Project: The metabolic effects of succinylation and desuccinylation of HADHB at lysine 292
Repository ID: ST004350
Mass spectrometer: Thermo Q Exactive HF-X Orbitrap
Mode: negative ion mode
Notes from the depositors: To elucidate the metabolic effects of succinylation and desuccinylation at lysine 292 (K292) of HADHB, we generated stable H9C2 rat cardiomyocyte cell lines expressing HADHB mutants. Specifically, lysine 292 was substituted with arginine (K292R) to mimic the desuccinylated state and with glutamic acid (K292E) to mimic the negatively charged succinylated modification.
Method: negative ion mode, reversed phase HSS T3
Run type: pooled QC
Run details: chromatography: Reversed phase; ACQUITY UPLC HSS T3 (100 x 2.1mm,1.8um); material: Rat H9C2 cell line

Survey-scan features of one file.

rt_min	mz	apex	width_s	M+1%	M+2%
2.15	259.021	4.4e5	5	-	-
2.16	197.048	2.8e6	14	-	-
2.16	180.015	2.1e6	7	-	-
2.16	176.038	1.7e6	12	-	-
2.16	714.296	9.0e5	4	-	-
2.16	356.643	6.8e5	5	-	-
2.16	225.994	6.4e5	7	-	-
2.16	271.443	4.5e5	5	-	-
2.16	144.991	4.4e5	14	-	-
2.17	132.048	1.2e6	9	-	-
2.17	119.946	8.6e5	39	-	-
2.17	470.142	8.6e5	5	-	-
2.19	390.134	1.5e6	10	-	-
2.19	155.045	8.5e5	18	-	-
2.19	348.075	7.6e5	12	-	-
2.19	242.079	6.6e5	24	-	-
2.19	258.043	6.1e5	4	-	-
2.19	340.116	5.0e5	5	-	-
2.20	289.111	6.7e5	9	-	-
2.21	372.119	1.2e6	10	-	-
2.21	324.030	1.1e6	8	-	-
2.21	265.066	8.7e5	8	-	-
2.21	80.964	6.5e5	17	-	-
2.21	449.204	6.3e5	5	-	-
2.21	270.943	6.1e5	5	-	-
2.21	118.040	5.3e5	9	-	-
2.21	312.098	5.3e5	13	-	-
2.21	211.133	4.5e5	11	-	-
2.22	386.032	2.5e6	7	-	-
2.22	497.174	1.4e6	6	-	-
2.22	224.108	9.5e5	6	-	-
2.22	438.209	9.5e5	4	-	-
2.22	244.984	9.1e5	4	-	-
2.22	410.074	8.0e5	8	-	-
2.22	326.028	6.9e5	10	-	-
2.22	383.504	6.1e5	6	-	-
2.22	282.047	6.0e5	16	-	-
2.22	180.041	5.8e5	16	-	-
2.22	79.956	5.1e5	23	-	-
2.23	120.074	5.6e6	6	-	-
2.23	230.095	2.0e6	8	-	-
2.23	147.096	1.1e6	6	-	-
2.23	320.127	9.7e5	8	-	-
2.23	416.229	9.2e5	4	-	-
2.23	448.031	8.1e5	10	-	-
2.23	327.066	7.7e5	8	-	-
2.23	371.994	7.3e5	11	-	-
2.23	305.084	7.3e5	5	-	-
2.23	426.053	7.2e5	7	-	-
2.23	119.068	6.3e5	6	-	-
2.23	117.074	4.4e5	7	-	-
2.25	121.081	5.2e6	6	-	-
2.25	106.040	3.0e6	11	-	-
2.25	492.142	2.1e6	5	-	-
2.25	146.090	1.9e6	7	-	-
2.25	554.144	1.3e6	5	-	-
2.25	665.285	1.1e6	4	-	-
2.25	388.028	9.6e5	6	-	-
2.25	516.189	9.5e5	6	-	-
2.25	97.039	9.1e5	10	-	-
2.25	227.103	8.8e5	12	-	-
2.25	108.019	7.7e5	8	-	-
2.25	261.961	7.0e5	18	-	-
2.25	206.100	6.8e5	4	-	-
2.25	411.197	6.7e5	4	-	-
2.25	134.035	6.7e5	11	-	-
2.25	240.104	5.8e5	4	-	-
2.25	82.029	5.8e5	8	-	-
2.25	157.076	5.6e5	5	-	-
2.25	155.034	5.5e5	9	-	-
2.25	89.043	4.7e5	7	-	-
2.26	429.156	4.8e6	5	20	-
2.26	407.175	3.6e6	4	-	-
2.26	142.065	2.6e6	6	-	-
2.26	225.063	1.7e6	13	-	-
2.26	96.976	1.5e6	13	-	-
2.26	433.179	1.0e6	4	-	-
2.26	660.257	9.2e5	4	-	-
2.26	219.076	8.9e5	8	-	-
2.26	318.998	8.4e5	13	-	-
2.26	494.141	8.4e5	4	-	-
2.26	159.092	7.9e5	6	-	-
2.26	164.123	7.9e5	4	-	-
2.26	130.064	6.2e5	3	-	-
2.26	243.083	5.7e5	8	-	-
2.26	116.923	5.5e5	7	-	-
2.27	301.058	5.9e6	6	15	-
2.27	380.997	1.6e6	7	-	-
2.27	487.111	1.1e6	5	-	-
2.27	227.140	1.1e6	11	-	-
2.27	315.096	9.1e5	7	-	-
2.27	402.122	7.3e5	7	-	-
2.27	194.936	5.1e5	19	-	-
2.27	149.076	5.0e5	22	-	-
2.28	144.044	6.5e5	34	-	-
2.28	138.134	5.0e5	14	-	-
2.30	174.022	1.4e6	8	-	-
2.30	367.087	9.3e5	6	-	-
2.31	229.155	3.3e6	5	-	-
2.31	118.058	1.1e6	11	-	-
2.31	123.008	6.1e5	51	-	-
2.31	108.044	5.9e5	19	-	-
2.31	115.058	4.5e5	7	-	-
2.31	174.946	4.5e5	5	-	-
2.32	504.939	9.0e5	8	-	-
2.32	430.071	6.3e5	3	-	-
2.32	320.995	6.3e5	10	-	-
2.33	271.939	3.6e6	45	-	-
2.33	231.044	5.8e5	7	-	-
2.35	317.992	5.4e6	5	-	-
2.35	181.005	4.6e6	5	-	-
2.35	296.008	4.2e6	5	-	-
2.35	408.089	3.6e6	8	25	-
2.35	183.003	1.8e6	6	-	-
2.35	319.989	1.7e6	5	-	-
2.35	392.120	1.5e6	22	-	-
2.35	298.006	1.4e6	5	-	-
2.35	535.087	1.4e6	9	-	-
2.35	424.102	1.4e6	7	-	-
2.35	429.133	1.3e6	4	-	-
2.35	504.945	9.4e5	23	-	-
2.35	397.072	9.2e5	3	-	-
2.35	407.153	9.1e5	3	-	-
2.35	310.045	8.6e5	4	-	-
2.35	149.027	6.8e5	10	-	-
2.35	315.947	6.4e5	4	-	-
2.35	431.132	6.3e5	7	-	-
2.36	234.008	5.0e6	6	-	-
2.36	236.006	3.1e6	5	-	-
2.36	419.052	2.9e6	4	-	-
2.36	162.055	2.6e6	6	-	-
2.36	421.053	2.3e6	4	-	-
2.36	482.960	2.2e6	38	-	-
2.36	269.211	9.3e5	49	-	-
2.36	331.019	9.3e5	16	-	-
2.36	375.950	8.1e5	4	-	-
2.36	259.985	7.9e5	7	-	-
2.36	316.421	7.1e5	38	-	-
2.36	294.018	6.9e5	4	-	-
2.36	266.087	5.8e5	28	-	-
2.36	185.056	5.4e5	10	-	-
2.36	238.003	5.3e5	3	-	-
2.37	145.050	4.1e6	19	-	-
2.37	174.059	3.5e6	6	15	-
2.37	282.966	1.4e6	11	-	-
2.37	414.588	1.2e6	8	-	-
2.37	543.313	1.1e6	4	-	-
2.37	362.039	1.1e6	5	-	-
2.37	350.076	8.3e5	10	-	-
2.37	986.411	7.0e5	4	-	-
2.37	199.059	5.4e5	17	-	-
2.37	128.671	5.2e5	5	-	-
2.37	279.098	4.8e5	8	-	-
2.38	342.566	2.4e6	7	-	-
2.38	503.692	1.9e6	7	72	-
2.38	201.076	8.5e5	21	-	-
2.38	319.096	8.2e5	10	-	-
2.38	110.984	6.9e5	35	-	-
2.38	270.943	5.2e5	15	-	-
2.40	101.060	2.8e6	7	-	-
2.40	163.039	7.2e5	8	-	-
2.40	239.008	6.4e5	8	-	-
2.41	259.130	4.6e6	11	13	-
2.41	728.155	3.1e6	7	34	-
2.41	363.571	2.5e6	7	-	-
2.41	460.174	1.1e6	7	-	-
2.41	541.685	1.0e6	5	-	-
2.41	535.585	8.8e5	19	-	-
2.42	129.063	4.9e6	8	-	-
2.42	85.065	1.2e6	9	-	-
2.42	312.999	1.1e6	10	-	-
2.42	187.061	7.5e5	44	-	-
2.42	183.077	7.0e5	9	-	-
2.42	99.019	5.5e5	9	-	-
2.43	297.443	3.3e6	79	-	-
2.43	217.064	3.0e6	6	-	-
2.43	128.017	1.9e6	13	-	-
2.43	143.034	1.8e6	188	-	-
2.43	126.018	6.9e5	13	-	-
2.43	750.134	6.8e5	3	-	-
2.43	282.954	6.7e5	9	-	-
2.43	154.918	6.2e5	44	-	-
2.43	130.081	5.4e5	5	-	-
2.43	295.049	5.2e5	10	-	-
2.43	270.845	5.1e5	19	-	-
2.45	899.375	3.5e6	5	41	-
2.45	921.355	6.3e5	5	-	-
2.45	215.198	5.2e5	10	-	-
2.46	244.984	6.5e5	17	-	-
2.47	240.977	3.7e6	28	-	-
2.47	100.003	6.1e5	27	-	-
2.47	162.893	5.3e5	17	-	-
2.47	196.048	5.0e5	5	-	-
2.48	462.114	2.3e6	6	-	-
2.48	370.581	1.7e6	9	46	-
2.48	110.898	6.2e5	19	-	-
2.48	228.041	5.7e5	4	-	-
2.50	202.996	2.1e6	6	-	-
2.50	149.009	2.0e6	7	-	-
2.50	168.019	1.4e6	5	-	-
2.50	136.099	6.4e5	46	-	-
2.50	150.886	6.3e5	40	-	-
2.50	195.810	6.1e5	18	-	-
2.51	227.042	5.2e6	7	-	-
2.51	171.012	3.6e6	7	-	-
2.51	190.053	2.6e6	11	-	-
2.51	204.993	1.0e6	5	-	-
2.51	272.441	8.7e5	29	-	-
2.51	243.171	8.6e5	3	-	-
2.51	144.991	7.3e5	5	-	-
2.51	246.080	6.5e5	5	-	-
2.51	595.890	6.2e5	4	-	-
2.51	544.886	5.5e5	22	-	-
2.51	153.055	4.7e5	3	-	-
2.52	106.040	3.1e6	9	-	-
2.52	109.040	2.1e6	16	-	-
2.52	507.156	1.1e6	10	-	-
2.52	92.024	9.4e5	14	-	-
2.52	169.016	8.0e5	7	-	-
2.52	91.029	7.6e5	5	-	-
2.52	88.011	6.7e5	99	-	-
2.52	150.988	6.5e5	6	-	-
2.52	174.946	5.4e5	12	-	-
2.53	127.039	2.4e6	25	-	-
2.53	158.081	2.0e6	14	-	-
2.53	535.081	1.7e6	20	-	-
2.53	97.029	7.4e5	8	-	-
2.53	119.038	6.7e5	28	-	-
2.53	113.034	6.2e5	3	-	-
2.53	126.030	5.7e5	74	-	-
2.53	148.043	4.8e5	5	-	-
2.55	382.550	3.9e6	21	32	-
2.55	298.930	8.1e5	20	-	-
2.55	208.982	8.0e5	45	-	-
2.55	127.050	7.5e5	27	-	-
2.55	178.963	6.7e5	30	-	-
2.55	152.002	5.1e5	6	-	-
2.55	282.251	5.0e5	8	-	-
2.55	118.040	4.6e5	5	-	-
2.55	214.032	4.6e5	6	-	-
2.56	160.841	3.3e6	65	-	-
2.56	252.088	1.1e6	8	-	-
2.56	293.113	1.1e6	6	-	-
2.56	140.035	5.9e5	26	-	-
2.57	784.145	2.4e6	8	37	-
2.57	260.976	1.4e6	60	-	-
2.57	83.049	7.9e5	19	-	-
2.57	535.872	7.9e5	41	-	-
2.57	121.038	6.1e5	63	-	-
2.57	306.973	5.5e5	5	-	-
2.57	301.943	5.4e5	14	-	-
2.57	183.066	5.2e5	13	-	-
2.57	452.116	5.0e5	6	-	-
2.58	187.014	4.1e6	17	-	-
2.58	391.570	1.8e6	7	42	-
2.58	96.962	8.6e5	17	-	-
2.58	169.991	6.0e5	13	-	-
2.60	162.838	3.0e6	68	-	-
2.60	189.011	1.6e6	9	-	-
2.60	305.022	1.5e6	43	-	-
2.60	111.044	9.2e5	10	-	-
2.60	293.062	5.9e5	19	-	-
2.60	169.061	5.8e5	8	-	-
2.60	88.987	5.7e5	14	-	-
2.60	241.069	5.0e5	11	-	-
2.61	249.014	2.3e6	8	-	-
2.61	209.989	1.5e6	8	-	-
2.61	85.028	1.3e6	26	-	-
2.61	281.100	1.1e6	5	-	-
2.61	227.031	7.7e5	19	-	-
2.61	448.003	6.4e5	32	-	-
2.61	144.029	4.4e5	45	-	-
2.62	129.043	3.7e6	12	-	-
2.62	390.562	2.6e6	11	41	-
2.62	782.133	1.1e6	8	-	-
2.62	297.945	7.0e5	19	-	-
2.62	99.019	5.3e5	41	-	-
2.62	189.076	4.9e5	14	-	-
2.63	153.022	9.0e5	6	-	-
2.63	129.148	5.9e5	10	-	-
2.63	157.013	5.1e5	52	-	-
2.65	124.039	1.4e6	43	-	-
2.65	607.294	1.2e6	4	-	-
2.65	263.139	8.5e5	4	-	-
2.65	94.980	7.0e5	9	-	-
2.65	162.893	6.2e5	42	-	-
2.65	167.070	6.1e5	7	-	-
2.65	169.050	5.4e5	68	-	-
2.65	387.027	5.0e5	35	-	-
2.66	118.968	3.0e6	74	-	-
2.66	434.131	2.2e6	11	-	-
2.66	426.144	1.2e6	8	-	-
2.66	75.008	7.6e5	9	-	-
2.67	394.057	2.3e6	5	-	-
2.67	386.113	1.2e6	4	-	-
2.67	273.055	1.1e6	6	-	-
2.67	504.945	8.1e5	14	-	-
2.67	280.979	7.5e5	17	-	-
2.67	107.035	7.2e5	8	-	-
2.67	184.885	7.1e5	12	-	-
2.67	170.901	5.9e5	17	-	-
2.67	283.955	4.7e5	16	-	-
2.68	198.975	8.6e5	38	-	-
2.68	236.931	8.0e5	53	-	-
2.68	344.181	6.6e5	6	-	-
2.68	258.913	6.6e5	50	-	-
2.68	485.167	6.1e5	4	-	-
2.68	143.020	5.3e5	67	-	-
2.68	82.029	5.2e5	7	-	-
2.68	176.092	5.0e5	15	-	-
2.68	611.144	4.6e5	11	-	-
2.68	332.845	4.5e5	20	-	-
2.70	577.279	1.8e6	5	-	-
2.70	359.077	7.1e5	7	-	-
2.70	191.055	5.9e5	69	-	-
2.70	234.869	4.7e5	35	-	-
2.70	110.035	4.7e5	30	-	-
2.71	404.056	1.6e6	17	-	-
2.71	316.187	7.4e5	5	-	-
2.71	314.905	6.7e5	20	-	-
2.71	276.884	5.6e5	18	-	-
2.71	113.054	5.1e5	11	-	-
2.72	277.123	7.2e5	6	-	-
2.72	152.883	6.3e5	51	-	-
2.72	595.890	4.5e5	14	-	-
2.73	219.108	1.3e6	6	-	-
2.73	588.218	7.7e5	4	-	-
2.73	313.100	7.4e5	7	-	-
2.73	94.989	5.8e5	69	-	-
2.75	403.555	5.6e6	22	-	-
2.75	188.092	1.8e6	8	-	-
2.75	138.055	1.7e6	8	-	-
2.75	108.901	6.2e5	31	-	-
2.75	300.193	5.9e5	5	-	-
2.75	182.045	5.2e5	8	-	-
2.75	565.043	4.9e5	29	-	-
2.75	136.099	4.8e5	51	-	-
2.76	771.316	4.7e6	7	39	14
2.76	119.038	6.3e5	11	-	-
2.77	385.153	2.0e6	7	50	-
2.77	261.961	9.3e5	29	-	-
2.77	793.300	8.6e5	7	-	-
2.77	213.185	5.0e5	96	-	-
2.77	149.060	4.6e5	8	-	-
2.77	180.989	4.6e5	45	-	-
2.78	218.103	2.2e6	13	-	-
2.78	172.097	8.3e5	8	-	-
2.78	201.076	7.3e5	46	-	-
2.78	422.107	6.1e5	14	-	-
2.81	196.010	1.4e6	8	-	-
2.81	96.962	9.0e5	5	-	-
2.81	110.023	8.8e5	17	-	-
2.81	329.123	6.2e5	4	-	-
2.81	328.058	5.0e5	23	-	-
2.82	273.128	1.1e6	5	-	-
2.82	252.101	6.6e5	6	-	-
2.82	860.397	6.1e5	5	-	-
2.82	426.130	5.8e5	14	-	-
2.82	659.248	5.7e5	4	-	-
2.82	576.914	5.3e5	8	-	-
2.83	454.572	1.5e6	21	34	-
2.83	638.421	6.2e5	5	-	-
2.83	504.945	6.1e5	9	-	-
2.83	399.568	4.5e5	11	-	-
2.85	166.050	6.4e5	98	-	-
2.86	88.039	6.4e6	20	-	-
2.86	404.147	4.8e6	14	22	7
2.86	157.050	3.4e6	10	-	-
2.86	137.023	3.1e6	11	-	-
2.86	422.159	7.7e5	16	-	-
2.86	158.938	4.5e5	15	-	-
2.86	245.059	4.4e5	3	-	-
2.87	259.022	4.4e5	12	-	-
2.89	243.171	2.9e6	6	18	-
2.89	847.949	7.4e5	5	-	-
2.89	240.484	5.3e5	23	-	-
2.90	188.074	5.0e5	17	-	-
2.91	119.016	5.5e5	8	-	-
2.92	106.040	4.3e6	3	-	-
2.92	352.131	2.1e6	6	22	-
2.92	468.281	8.0e5	7	-	-
2.92	742.170	7.5e5	9	-	-
2.92	91.028	6.8e5	7	-	-
2.92	141.029	5.3e5	21	-	-
2.92	210.928	4.9e5	47	-	-
2.92	124.051	4.6e5	22	-	-
2.94	188.038	8.7e5	10	-	-
2.95	96.976	8.1e5	10	-	-
2.96	134.060	7.0e5	7	-	-
2.96	282.078	6.0e5	4	-	-
2.96	182.118	6.0e5	6	-	-
2.96	236.010	5.5e5	7	-	-
2.96	181.049	4.6e5	38	-	-
2.97	159.065	4.4e6	10	12	-
2.97	260.096	2.7e6	6	18	-
2.97	838.968	8.7e5	7	110	-
2.97	604.357	7.0e5	4	-	-
2.97	260.053	5.8e5	7	-	-
2.99	539.129	6.1e5	5	-	-
3.00	405.190	5.5e5	5	-	-
